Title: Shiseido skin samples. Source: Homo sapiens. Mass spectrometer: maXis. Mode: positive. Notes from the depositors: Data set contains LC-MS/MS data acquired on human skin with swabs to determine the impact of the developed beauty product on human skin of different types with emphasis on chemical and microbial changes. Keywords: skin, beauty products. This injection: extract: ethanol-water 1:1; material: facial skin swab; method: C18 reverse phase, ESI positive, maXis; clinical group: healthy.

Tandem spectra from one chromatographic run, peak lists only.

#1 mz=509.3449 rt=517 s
- strong: 507.4597,491.4265,488.4475,483.5411,471.7979,464.7866,403.7243,394.7132,386.7584,340.8164,336.8031,309.7272,190.0232,173.0201

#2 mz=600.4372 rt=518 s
- strong: 545.3672,516.7684,464.3680,453.7298,407.2981,404.8050,387.2580,313.2791,313.2038,233.1761,214.1550,173.1514,115.1114,81.0287

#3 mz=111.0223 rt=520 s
- strong: 99.5156

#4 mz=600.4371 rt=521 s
- strong: 430.2923,382.8292,369.2618,347.3044,311.2212,293.2327,249.2048,231.1954,214.1635,175.1326,173.1540,117.0925,115.1078,81.0264

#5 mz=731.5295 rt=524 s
- strong: 731.5325
- weak: 729.4982,729.0051,728.6635,669.5170,648.7505,641.5049,622.7303,619.1225,597.7274,389.3128,233.1816,173.1516,145.0859

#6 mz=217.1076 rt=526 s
- strong: 217.1056
- weak: 200.9294

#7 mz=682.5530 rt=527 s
- strong: 682.5541,680.7180,680.4346,679.5090,639.9399,636.7606,628.8975,482.7168,409.3241,330.2574,309.2760,228.0090,177.1156,87.0472

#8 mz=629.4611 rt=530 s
- strong: 559.5339,527.2739,485.3535,445.3253,430.2823,387.2701,243.1726,233.1737,191.1615,175.1362,173.1547,117.0872,115.1125,101.0972

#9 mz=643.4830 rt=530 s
- strong: 641.9435,641.4454,640.9453,640.4436

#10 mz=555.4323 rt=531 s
- strong: 553.4130,541.4587,537.8069,537.5310,476.8206,438.8201,380.8549,353.1696,301.1758,284.8131,283.8663,279.2395,175.1665,115.9642

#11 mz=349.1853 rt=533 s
- strong: 349.1824
- weak: 185.9377,185.9231

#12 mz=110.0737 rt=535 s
- strong: 110.0680,109.0817
- weak: 109.2014

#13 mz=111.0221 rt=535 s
- strong: 111.1026,111.0952,111.0655,110.0714

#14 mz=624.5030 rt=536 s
- strong: 624.4942,308.2312,248.2347,189.1656,142.0988
- weak: 605.7261,544.7360,536.8684,535.4749,421.3075,338.8658,187.1418,131.0843,130.9740

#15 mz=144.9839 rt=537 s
- strong: 144.9854,121.9673
- weak: 131.9610,123.9673,123.8516,103.9594

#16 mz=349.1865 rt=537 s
- strong: 349.1815
- weak: 347.2529,347.1680,307.0413,305.1628,255.1628,185.8887

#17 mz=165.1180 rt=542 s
- strong: 165.1191,148.0884,124.0854

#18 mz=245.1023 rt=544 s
- strong: 245.0987,158.9699
- weak: 107.9689,82.0303

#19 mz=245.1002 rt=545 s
- strong: 245.0999,163.1483

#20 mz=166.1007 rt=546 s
- strong: 166.0986,124.0878
- weak: 125.0828,125.0666

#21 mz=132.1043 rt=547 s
- strong: 132.1048,115.9602,86.0943
- weak: 117.9569

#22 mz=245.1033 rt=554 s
- strong: 245.1009,227.0933,200.8655,184.8939,179.9794,158.9640,146.0871,124.0910
- weak: 132.9634

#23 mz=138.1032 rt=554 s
- strong: 137.1048,137.0716

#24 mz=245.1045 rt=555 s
- strong: 245.1018,228.0001,184.8905,180.9745,158.9708,124.0832,107.9735

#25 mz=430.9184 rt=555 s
- strong: 429.3171,429.2751,416.9737,414.9513,368.8600,344.1878,331.1390,301.9067,300.8878,282.8746,278.9024,226.9534,222.9055
- weak: 227.7570

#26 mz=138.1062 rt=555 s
- strong: 97.0781

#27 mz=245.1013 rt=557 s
- strong: 245.0993,225.8799,148.0925
- weak: 161.9699,124.0878,104.1194

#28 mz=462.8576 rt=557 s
- strong: 461.1930,447.8175,407.0768,400.8206,294.9396,259.1335,226.9527,178.9241
- weak: 446.9738,443.8506,412.2013,248.7266

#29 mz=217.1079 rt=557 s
- strong: 217.1084,175.0987
- weak: 123.0935,90.9781,82.9436

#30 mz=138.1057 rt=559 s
- strong: 138.1063,121.0659,97.0731

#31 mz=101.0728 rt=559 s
- strong: 101.0725,100.5200
- weak: 100.0745

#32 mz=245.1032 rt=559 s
- strong: 245.1009,165.0797
- weak: 176.1213

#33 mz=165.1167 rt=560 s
- strong: 148.0837,124.0916

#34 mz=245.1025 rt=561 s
- strong: 245.1016,124.0884,115.9654,107.9653
- weak: 177.0683

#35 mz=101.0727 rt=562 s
- strong: 101.0721
- weak: 99.2350

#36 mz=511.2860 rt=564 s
- strong: 343.8406,142.9408
- weak: 469.3928,468.7927,467.8430,446.7724,445.8121,364.8217,338.8660,331.8542,302.8520,218.9176,204.9840,82.9477

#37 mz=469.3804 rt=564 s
- strong: 469.3787,422.8025,420.9877,331.2651,286.8341
- weak: 467.4016,467.3633,440.8091,421.8926,362.8246,278.8955,240.9166,184.8914,175.0367

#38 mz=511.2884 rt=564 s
- strong: 160.9523,142.9399
- weak: 509.2297,469.3841,468.9900,468.8026,463.7830,447.8437,444.8702,370.8533,307.1354,300.8831,144.9343,143.9384

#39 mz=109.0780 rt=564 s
- strong: 109.0775
- weak: 109.4949,109.1356

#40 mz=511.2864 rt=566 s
- strong: 160.9484,142.9362
- weak: 509.5532,509.4762,450.8156,384.8211,367.1942,295.9979,283.1676,276.9411,262.8609,161.0031,144.9363,130.0454

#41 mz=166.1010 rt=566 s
- strong: 166.0978,124.0902,123.0014
- weak: 148.0884,125.0772

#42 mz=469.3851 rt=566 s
- strong: 467.3590,434.8528,424.7828,422.7948,353.8131,345.2951,302.0257,298.0290,240.9154,190.9004,175.0283

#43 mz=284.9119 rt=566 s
- strong: 279.9033,234.9783,228.1082,227.1544,218.8964,216.9811,200.9214,158.9606,148.0329,82.9499
- weak: 256.9041

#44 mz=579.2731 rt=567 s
- strong: 210.9249,164.9193,142.9382
- weak: 577.4192,569.4209,518.7927,442.9514,338.1567,309.3167,287.2062,240.9192,182.9314,160.9480,158.9639

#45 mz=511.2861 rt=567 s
- strong: 142.9396
- weak: 508.3470,469.3762,422.8468,404.8124,345.8170,256.2595,222.9082,211.0141,160.9484,144.9356

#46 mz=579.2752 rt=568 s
- strong: 577.5833,513.2850,507.9222,412.0135,210.9287,164.9209,142.9379,127.0762
- weak: 536.9478,344.8436,340.2968,282.3008,277.1335,166.9159

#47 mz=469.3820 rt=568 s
- strong: 469.3768,352.7937,331.9700,257.9871,228.9551,193.0359,158.9605
- weak: 466.5131,420.9159,398.8276,364.8192,227.8979,222.9147,206.8997

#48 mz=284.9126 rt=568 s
- strong: 283.2883,283.1129,279.9048,258.9338,241.2718,240.9187,240.8938,240.2330,218.9304,216.9203,173.1210,82.9456,82.9371,80.9471

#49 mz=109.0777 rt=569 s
- strong: 109.0778

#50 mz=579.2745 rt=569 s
- strong: 210.9269,166.9157,164.9199
- weak: 579.2728,511.7760,511.2794,413.0041,409.1687,330.8886,276.0421,244.8896,216.0026,182.9299,101.0738

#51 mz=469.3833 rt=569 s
- strong: 469.3770,467.3382,454.1125,451.0003,422.7866,415.1038,410.3742,400.8435,356.8409,322.2719,308.2235,287.1806,241.9153,227.9521

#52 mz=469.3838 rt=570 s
- strong: 469.3782,423.7925,422.7869,356.8397,332.9681,302.0277,288.1710,287.1811,184.8835
- weak: 396.8380,344.8159

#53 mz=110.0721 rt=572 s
- strong: 110.0702,109.0923,109.0754
- weak: 109.0416

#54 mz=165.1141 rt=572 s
- strong: 148.0877,147.0905,123.0915

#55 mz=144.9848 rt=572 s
- strong: 144.9811,121.9674,103.9569
- weak: 131.9596,123.9652,85.0433

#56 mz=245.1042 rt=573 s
- strong: 204.1217,107.9643

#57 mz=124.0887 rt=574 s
- strong: 124.0877,123.0927
- weak: 124.1261,124.0396,123.9811

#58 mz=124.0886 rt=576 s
- strong: 124.0876
- weak: 83.0640

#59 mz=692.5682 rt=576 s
- strong: 692.5594,689.7258,682.7835,486.7890,402.3411,378.2894,377.2900,376.2879,317.1851,165.1521,165.0575,137.1331,109.0984,90.9815

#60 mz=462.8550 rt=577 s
- strong: 420.0486,396.9641,394.8129,358.9131,327.1988,326.9382,321.8567,294.9372,294.9078,260.9478,226.9530,191.0601,158.9666,148.9631

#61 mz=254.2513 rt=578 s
- strong: 254.2476,239.1473,208.0788,186.9911
- weak: 184.8807

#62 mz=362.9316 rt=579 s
- strong: 226.9516,90.9785
- weak: 360.3921,360.2485,294.9477,227.9474,205.0728,174.9473

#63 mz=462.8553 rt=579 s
- strong: 461.3394,334.1820,294.9364,249.9934,241.1466,226.9471,183.2175,158.9639,90.9797
- weak: 267.1974,260.8108

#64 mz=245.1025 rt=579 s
- strong: 245.1005,175.9571,161.1051,125.9797

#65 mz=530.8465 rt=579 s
- strong: 529.0801,528.4498,511.3004,482.9201,418.8960,414.7514,362.9955,352.8156,302.8593,258.1039,255.9401,226.9553,196.8585,90.9752

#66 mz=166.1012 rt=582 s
- strong: 124.0871

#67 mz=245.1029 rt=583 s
- strong: 245.1019,204.1341,177.0646,124.0879,107.9679
- weak: 229.8210,176.0653

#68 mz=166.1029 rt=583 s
- strong: 124.0916

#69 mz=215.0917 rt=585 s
- strong: 215.0921,172.1247,157.0794,148.9347,90.9714

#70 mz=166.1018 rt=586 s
- strong: 166.0980,148.0869,107.0615

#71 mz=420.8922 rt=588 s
- strong: 376.8953,308.9098,240.9167,226.9577,218.9229,216.9241,158.9667,80.9494
- weak: 310.8985,310.0644,300.8804,294.9461,227.9514,224.0319

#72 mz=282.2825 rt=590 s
- strong: 265.8821,256.1348,241.2701,240.2711,235.9055,216.9184,170.1283

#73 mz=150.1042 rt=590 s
- strong: 150.1010,150.0761,149.1087,149.0838

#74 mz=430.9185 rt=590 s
- strong: 386.8838,368.8783,362.9231,310.2787,300.8817,294.9392,264.1371,256.8958,231.0087,228.9591,227.9566,226.9504,158.9705,90.9791

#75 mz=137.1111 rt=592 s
- strong: 137.1086
- weak: 118.9738

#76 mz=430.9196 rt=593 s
- strong: 226.9500,158.9638,108.9839,90.9785
- weak: 429.2983,362.9738,300.8826,296.8691,293.1357,226.9989,226.1337,188.9280,160.9611,147.0045

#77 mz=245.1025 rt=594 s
- strong: 245.1052,107.9695
- weak: 221.8944

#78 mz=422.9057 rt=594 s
- strong: 378.9653,378.8629,377.8920,360.8499,348.8991,309.9078,308.9016,280.9033,279.8994,244.8869,242.9276,240.9216,226.9466,222.9080

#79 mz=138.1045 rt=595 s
- strong: 138.1008,97.1100,97.0738,95.0597
- weak: 109.0820

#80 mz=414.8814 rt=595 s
- strong: 412.3275,368.8647,360.8532,339.1706,338.8851,322.8628,300.8926,299.8911,279.9054,264.8647,240.9137
- weak: 366.8705,340.8908,226.9564

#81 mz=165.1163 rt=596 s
- strong: 165.1133
- weak: 149.0836,148.0826,125.0854,124.0871,109.0777

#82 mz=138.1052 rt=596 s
- strong: 138.1031,137.1076
- weak: 138.5762,137.2257,137.0808

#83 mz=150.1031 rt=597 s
- strong: 150.1048,133.0852,108.0779
- weak: 134.0608

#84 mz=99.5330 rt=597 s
- strong: 97.0289,97.0088,88.0246,79.0195
- weak: 97.0777,91.0105,88.0026,82.9970,82.0120,74.9346

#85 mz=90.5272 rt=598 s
- strong: 90.5273,88.5246,88.0237,79.0189
- weak: 84.8586,82.5392,80.5557,79.5179

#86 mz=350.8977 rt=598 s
- strong: 349.1784,345.9143,344.8932,337.8704,330.8453,328.9091,315.8961,313.2267,311.9023,308.8953,293.8909,285.9011,281.8671,250.9369

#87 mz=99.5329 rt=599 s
- strong: 97.0293,88.0235,79.0188
- weak: 91.0269

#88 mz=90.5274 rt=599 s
- strong: 88.0236,79.0186
- weak: 87.9739,81.9978

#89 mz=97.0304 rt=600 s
- strong: 87.0035

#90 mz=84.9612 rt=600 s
- strong: 84.9609
- weak: 85.3064

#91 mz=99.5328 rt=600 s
- strong: 97.0294,88.0238,79.0188
- weak: 91.0259

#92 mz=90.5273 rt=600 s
- strong: 88.0238,79.0183

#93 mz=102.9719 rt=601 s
- strong: 102.9712,97.0292,88.0236,84.9606,79.0186

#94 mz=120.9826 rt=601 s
- strong: 120.9805,102.9703,84.9609
